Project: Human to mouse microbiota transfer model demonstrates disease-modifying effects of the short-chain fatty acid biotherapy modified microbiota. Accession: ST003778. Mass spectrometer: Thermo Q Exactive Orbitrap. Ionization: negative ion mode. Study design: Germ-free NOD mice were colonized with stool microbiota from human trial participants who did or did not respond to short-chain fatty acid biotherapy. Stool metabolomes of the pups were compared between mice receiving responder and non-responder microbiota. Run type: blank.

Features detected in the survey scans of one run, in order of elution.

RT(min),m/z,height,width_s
11.10,540.813,4.6e4,37
11.10,320.902,4.2e4,9
11.12,833.735,7.9e4,17
11.12,580.312,5.2e4,6
11.12,298.190,5.0e4,29
11.12,772.243,4.5e4,19
11.12,239.930,3.3e4,8
11.15,526.836,1.6e5,8
11.15,587.802,8.7e4,19
11.15,278.221,4.9e4,20
11.15,598.797,4.5e4,16
11.15,267.233,4.3e4,18
11.16,772.743,5.3e4,10
11.16,792.240,5.0e4,11
11.16,384.875,4.7e4,17
11.16,557.307,4.5e4,12
11.16,250.145,3.6e4,20
11.18,100.997,1.3e5,8
11.18,188.933,8.3e4,17
11.18,144.987,5.6e4,11
11.18,787.396,4.6e4,13
11.18,122.983,4.5e4,38
11.18,137.024,3.6e4,20
11.19,682.768,9.3e4,13
11.19,368.885,7.5e4,12
11.19,140.919,7.0e4,111
11.19,739.259,6.4e4,10
11.19,683.816,4.0e4,18
11.19,103.015,3.5e4,35
11.19,130.051,3.4e4,35
11.21,556.806,1.5e5,58
11.21,826.727,7.0e4,93
11.21,325.904,6.8e4,30
11.21,508.836,5.5e4,53
11.21,651.778,5.3e4,21
11.21,357.885,3.7e4,10
11.23,864.723,7.9e4,32
11.23,984.667,6.1e4,9
11.23,702.788,3.8e4,9
11.23,580.813,3.5e4,6
11.24,789.403,9.9e4,15
11.24,730.086,6.0e4,22
11.24,832.713,4.6e4,10
11.24,898.207,4.5e4,9
11.24,524.868,3.7e4,12
11.24,406.871,3.7e4,12
11.26,212.075,4.1e4,11
11.26,886.712,4.0e4,8
11.26,398.361,3.8e4,12
11.26,272.019,3.7e4,24
11.27,1116.634,5.4e4,17
11.27,1056.651,4.7e4,9
11.27,882.779,4.0e4,8
11.27,303.233,3.8e4,6
11.27,117.040,3.2e4,8
11.29,808.747,4.3e4,9
11.29,110.025,4.0e4,34
11.29,221.082,3.8e4,13
11.30,144.963,6.9e4,9
11.30,894.695,6.4e4,18
11.30,830.727,5.8e4,13
11.30,972.678,5.8e4,10
11.30,800.727,5.7e4,8
11.30,144.994,4.5e4,8
11.30,146.024,3.8e4,7
11.32,265.148,5.0e4,23
11.32,481.843,4.3e4,23
11.32,119.050,4.2e4,40
11.32,184.995,3.3e4,7
11.34,526.832,1.3e5,35
11.34,681.432,6.6e4,10
11.34,716.753,6.5e4,9
11.34,122.957,4.9e4,6
11.34,109.041,4.4e4,15
11.34,128.980,4.3e4,25
11.34,163.061,3.9e4,18
11.34,125.036,3.6e4,20
11.35,683.438,1.2e5,23
11.35,736.797,9.5e4,23
11.35,91.638,4.7e4,11
11.35,418.864,4.6e4,33
11.35,135.045,4.5e4,29
11.35,345.379,4.0e4,15
11.35,279.217,3.6e4,13
11.37,927.682,6.4e4,9
11.37,855.723,5.8e4,43
11.40,693.765,7.4e4,126
11.40,312.897,4.4e4,4
11.40,320.902,3.6e4,6
11.40,141.966,3.5e4,6
11.40,235.954,3.3e4,13
11.41,379.882,6.8e4,13
11.41,761.477,4.5e4,65
11.41,135.031,3.8e4,22
11.41,163.994,3.5e4,19
11.43,207.945,4.8e4,17
11.43,166.047,4.5e4,11
11.43,238.108,4.4e4,20
11.43,159.066,4.2e4,16
11.45,485.849,6.5e4,12
11.45,620.783,6.1e4,7
11.45,769.766,6.0e4,38
11.45,779.728,5.2e4,21
11.45,151.040,4.2e4,14
11.45,222.924,4.1e4,4
11.45,111.020,3.9e4,10
11.45,708.266,3.6e4,14
11.45,333.887,3.5e4,9
11.46,250.920,8.4e4,12
11.46,123.989,7.7e4,18
11.46,727.770,5.0e4,14
11.46,115.001,4.6e4,6
11.46,278.221,3.6e4,8
11.48,148.970,6.0e4,7
11.48,672.825,4.9e4,8
11.49,817.397,3.4e4,5
11.51,144.963,7.1e4,20
11.51,228.908,4.8e4,15
11.51,492.832,4.4e4,8
11.51,199.134,3.9e4,20
11.52,122.958,6.1e4,12
11.52,478.428,6.0e4,14
11.52,302.162,4.2e4,16
11.54,864.723,7.3e4,15
11.54,980.659,6.2e4,10
11.54,372.463,5.2e4,7
11.55,100.973,7.7e4,7
11.55,425.446,6.8e4,14
11.55,580.315,5.4e4,27
11.55,825.224,4.4e4,9
11.55,128.072,3.7e4,24
11.55,485.853,3.3e4,6
11.57,127.040,4.2e4,21
11.57,91.022,4.0e4,29
11.57,156.067,3.7e4,12
11.57,322.077,3.6e4,8
11.58,758.757,9.4e4,15
11.58,736.795,7.3e4,11
11.58,153.097,4.8e4,7
11.60,384.052,6.3e4,20
11.60,633.295,5.3e4,14
11.60,188.966,5.1e4,7
11.60,279.217,5.0e4,17
11.62,724.767,8.1e4,17
11.62,894.696,6.7e4,13
11.62,445.442,6.3e4,19
11.62,939.691,6.1e4,7
11.62,115.001,5.9e4,6
11.62,1116.633,5.2e4,20
11.62,122.957,5.1e4,8
11.62,298.190,4.2e4,6
11.62,197.046,4.1e4,11
11.62,135.045,3.4e4,13
11.63,348.888,1.2e5,19
11.63,344.060,1.1e5,21
11.63,237.092,8.2e4,19
11.63,599.832,5.9e4,52
11.63,286.923,4.6e4,9
11.63,166.972,3.9e4,14
11.65,674.791,8.6e4,20
11.65,947.674,7.0e4,11
11.65,162.954,6.7e4,5
11.65,855.720,6.5e4,13
11.65,799.730,6.2e4,23
11.65,193.050,3.9e4,9
11.65,138.056,3.4e4,20
11.65,278.221,3.4e4,8
11.66,694.760,1.1e5,24
11.66,560.316,6.4e4,68
11.66,450.024,4.6e4,20
11.66,808.749,4.2e4,8
11.66,418.864,3.6e4,7
11.68,122.977,7.3e4,12
11.68,683.816,6.3e4,19
11.68,795.405,3.5e4,8
11.69,100.980,1.2e5,10
11.69,681.432,6.0e4,34
11.69,598.796,5.6e4,17
11.69,769.770,4.5e4,15
11.69,137.024,3.5e4,9
11.71,325.904,7.0e4,17
11.71,273.925,4.5e4,12
11.71,279.249,4.4e4,26
11.71,534.826,4.0e4,14
11.72,719.761,8.7e4,6
11.72,91.638,6.1e4,23
11.72,686.776,4.8e4,28
11.72,187.061,4.6e4,13
11.72,103.015,4.0e4,14
11.72,131.102,4.0e4,27
11.72,562.799,3.7e4,9
11.72,141.019,3.5e4,17
11.74,874.698,7.6e4,64
11.74,173.082,5.0e4,18
11.74,711.432,4.9e4,9
11.74,269.248,4.6e4,36
11.74,123.897,4.3e4,6
11.74,485.852,3.9e4,10
11.74,239.930,3.9e4,7
11.76,597.385,4.6e4,16
11.77,836.048,6.0e4,6
11.77,250.145,5.0e4,30
11.77,673.765,4.9e4,19
11.77,103.413,3.9e4,35
11.79,122.952,7.8e4,8
11.79,702.789,6.9e4,16
11.79,184.939,5.8e4,24
11.79,752.074,5.4e4,12
11.79,726.746,5.1e4,8
11.79,792.243,5.0e4,16
11.79,811.760,4.9e4,8
11.79,122.980,4.7e4,8
11.79,166.933,3.6e4,11
11.80,830.726,7.7e4,6
11.80,373.884,5.7e4,19
11.80,787.394,5.5e4,6
11.80,560.816,5.4e4,7
11.80,614.799,5.2e4,8
11.80,205.160,4.4e4,20
11.82,458.827,6.9e4,34
11.82,143.071,3.8e4,14
11.82,714.477,3.8e4,9
11.82,110.025,3.8e4,9
11.82,540.813,3.5e4,13
11.83,767.413,1.6e5,20
11.83,100.973,1.5e5,8
11.83,1003.666,1.0e5,21
11.83,694.807,9.1e4,24
11.83,420.875,9.0e4,5
11.83,122.958,8.2e4,17
11.83,144.963,7.4e4,8
11.83,724.763,6.8e4,6
11.83,587.801,6.6e4,21
11.83,651.778,5.8e4,42
11.83,166.943,5.5e4,7
11.83,524.868,5.4e4,14
11.83,490.305,4.6e4,8
11.83,87.045,4.4e4,10
11.85,504.859,9.6e4,51
11.85,648.116,7.8e4,6
11.87,91.638,5.2e4,15
11.87,171.066,5.1e4,8
11.88,972.675,8.3e4,9
11.88,162.953,7.3e4,6
11.88,702.788,6.3e4,7
11.88,165.019,6.1e4,28
11.88,278.221,5.0e4,18
11.90,838.055,1.4e5,18
11.90,970.684,1.1e5,39
11.90,758.760,8.6e4,17
11.90,683.816,5.2e4,12
11.91,841.715,9.1e4,42
11.91,202.953,5.1e4,7
11.91,103.015,4.5e4,11
11.91,146.986,4.0e4,7
11.93,895.360,7.7e4,9
11.93,294.890,7.6e4,20
11.93,817.395,7.1e4,12
11.93,166.972,5.7e4,8
11.93,453.335,5.4e4,14
11.93,272.018,5.3e4,14
11.94,188.922,1.0e5,34
11.94,200.942,7.6e4,115
11.94,919.692,6.7e4,14
11.94,221.082,6.3e4,43
11.96,568.831,1.5e5,78
11.96,580.313,9.2e4,19
11.96,833.737,9.1e4,30
11.96,772.243,7.9e4,20
11.96,142.982,7.7e4,36
11.96,184.985,7.6e4,7
11.96,522.806,6.6e4,19
11.96,560.316,6.3e4,14
11.96,151.040,4.3e4,10
11.97,866.713,1.2e5,21
11.97,100.959,3.4e4,15
11.99,557.841,7.7e4,32
11.99,115.001,4.9e4,18
12.00,122.977,7.8e4,7
12.00,800.723,7.2e4,12
12.00,811.761,6.8e4,11
12.00,91.638,5.7e4,17
12.00,628.770,5.7e4,7
12.00,714.814,5.2e4,7
12.00,893.361,4.7e4,8
12.00,711.430,4.7e4,6
12.00,732.426,4.6e4,7
12.00,547.826,4.5e4,7
12.02,188.968,8.4e4,18
12.02,144.995,7.9e4,27
12.04,780.752,1.1e5,36
12.04,705.794,1.1e5,10
12.04,693.765,7.5e4,12
12.04,362.892,5.8e4,7
12.04,184.941,5.0e4,10
12.04,292.192,4.4e4,8
12.04,205.160,4.3e4,14
12.05,621.813,1.6e5,10
12.05,864.724,1.2e5,20
12.05,248.895,1.0e5,17
12.05,821.715,9.4e4,43
12.05,686.276,8.6e4,20
12.05,1142.613,8.1e4,18
12.05,122.958,8.0e4,10
12.05,228.908,7.7e4,21
12.05,250.920,7.3e4,9
12.05,1120.621,6.8e4,7
12.05,188.906,5.7e4,13
12.05,184.995,5.2e4,18
12.05,142.963,4.5e4,7
12.05,354.859,4.2e4,6
12.07,170.997,8.1e4,52
12.07,128.980,4.8e4,32
12.08,188.957,1.2e5,16
12.08,758.753,9.9e4,5
12.08,290.029,8.9e4,41
12.08,648.116,6.7e4,10
12.08,490.306,4.4e4,10
12.10,515.849,1.0e5,13
12.10,630.833,9.0e4,18
12.10,817.394,7.8e4,7
12.10,228.969,5.7e4,19
12.10,87.045,5.4e4,9
12.10,144.960,4.9e4,11
12.11,614.799,7.8e4,59
12.11,398.361,6.4e4,16
12.11,787.396,6.3e4,16
12.11,761.475,4.5e4,15
12.11,181.959,4.3e4,12
12.13,966.009,7.8e4,16
12.13,822.749,6.9e4,7
12.13,453.334,4.8e4,4
12.14,983.669,1.5e5,34
12.14,129.056,7.3e4,27
12.14,1089.630,7.0e4,26
12.14,158.976,6.7e4,43
12.14,110.025,5.7e4,10
12.16,576.802,1.2e5,6
12.16,739.259,8.9e4,32
12.16,599.833,8.6e4,15
12.16,121.041,5.0e4,50
12.16,269.248,4.9e4,9
12.16,362.891,3.7e4,5
12.17,613.799,1.6e5,112
12.17,666.780,8.4e4,20
12.17,895.361,7.5e4,27
12.17,272.018,4.8e4,5
12.19,873.375,1.3e5,16
12.19,758.768,9.3e4,6
12.19,144.964,8.9e4,15
12.19,661.449,7.2e4,7
12.19,894.697,7.0e4,21
12.19,516.330,4.5e4,4
12.21,736.797,1.1e5,24
12.21,874.693,8.3e4,12
12.21,142.963,5.4e4,5
12.21,531.254,4.8e4,6
12.22,613.297,1.1e5,59
12.22,122.977,1.1e5,19
12.22,822.720,6.8e4,6
12.22,792.243,5.5e4,14
12.22,628.770,5.5e4,11
12.22,197.118,4.6e4,7
12.24,184.951,1.1e5,115
12.24,548.819,1.1e5,17
12.24,825.226,8.0e4,22
12.24,122.025,4.9e4,11
12.24,184.990,4.8e4,9
12.24,105.936,4.6e4,18
12.25,984.166,7.8e4,12
12.25,898.703,5.8e4,16
12.25,417.975,5.7e4,7
12.25,373.885,5.0e4,6
12.25,101.012,3.4e4,16
12.27,702.789,7.5e4,13
12.28,765.404,6.2e4,7
12.28,769.767,5.8e4,15
12.28,220.178,4.6e4,11
12.28,156.951,4.0e4,7
12.30,325.904,8.1e4,18
12.30,633.295,7.2e4,31
12.30,761.478,4.8e4,8
12.30,126.056,3.8e4,6
12.31,163.963,1.5e5,71
12.31,663.805,1.1e5,21
12.31,886.719,1.0e5,105
12.31,719.261,9.9e4,40
12.31,295.405,9.9e4,27
12.31,1003.665,9.1e4,24
12.31,772.742,8.1e4,37
12.31,693.767,7.1e4,9
12.31,758.749,7.0e4,9
12.31,451.876,5.5e4,12
12.31,143.071,4.5e4,8
12.33,144.962,1.0e5,29
12.33,122.957,9.4e4,15
12.33,630.832,8.2e4,6
12.33,418.862,5.5e4,34
12.33,92.066,5.3e4,27
12.33,94.983,4.5e4,125
